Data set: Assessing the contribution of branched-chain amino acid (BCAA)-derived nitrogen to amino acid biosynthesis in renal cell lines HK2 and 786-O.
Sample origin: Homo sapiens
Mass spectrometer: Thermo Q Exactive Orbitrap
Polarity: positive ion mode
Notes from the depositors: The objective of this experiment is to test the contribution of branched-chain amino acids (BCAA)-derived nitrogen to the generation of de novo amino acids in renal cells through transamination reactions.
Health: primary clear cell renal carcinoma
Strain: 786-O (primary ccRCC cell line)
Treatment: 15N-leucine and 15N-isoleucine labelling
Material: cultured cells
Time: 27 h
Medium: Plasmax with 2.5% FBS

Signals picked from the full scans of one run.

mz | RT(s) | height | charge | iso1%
154.122 | 1280 | 1.4e5 | - | -
196.105 | 1280 | 1.0e5 | - | -
226.179 | 1280 | 1.0e5 | - | -
267.170 | 1280 | 8.4e4 | - | -
187.143 | 1280 | 8.1e4 | - | -
318.263 | 1280 | 8.0e4 | - | -
394.351 | 1282 | 4.7e5 | 1 | 29
212.164 | 1282 | 1.0e5 | - | -
185.153 | 1282 | 9.5e4 | - | -
214.179 | 1282 | 8.5e4 | - | -
408.367 | 1283 | 2.7e5 | 1 | 26
452.393 | 1283 | 2.3e5 | - | -
336.309 | 1283 | 2.2e5 | - | -
247.226 | 1283 | 1.5e5 | - | -
330.216 | 1283 | 1.0e5 | - | -
319.283 | 1283 | 9.0e4 | - | -
227.200 | 1283 | 8.0e4 | - | -
350.325 | 1284 | 3.6e5 | - | -
230.247 | 1284 | 1.3e5 | - | -
327.027 | 1284 | 1.2e5 | - | -
261.241 | 1284 | 1.1e5 | - | -
228.195 | 1284 | 8.2e4 | - | -
345.037 | 1284 | 8.1e4 | - | -
185.117 | 1284 | 7.8e4 | - | -
326.208 | 1285 | 2.3e5 | - | -
292.283 | 1285 | 1.1e5 | - | -
224.164 | 1285 | 9.6e4 | - | -
327.023 | 1285 | 8.7e4 | - | -
216.195 | 1285 | 8.4e4 | - | -
333.298 | 1285 | 8.1e4 | - | -
222.148 | 1285 | 7.8e4 | - | -
364.341 | 1287 | 2.3e5 | - | -
338.265 | 1288 | 7.6e5 | 1 | 20
209.164 | 1288 | 1.4e5 | - | -
306.299 | 1288 | 1.3e5 | - | -
150.026 | 1288 | 1.1e5 | - | -
354.239 | 1288 | 8.6e4 | - | -
154.058 | 1288 | 8.2e4 | - | -
258.278 | 1289 | 2.7e5 | - | -
244.226 | 1289 | 2.4e5 | - | -
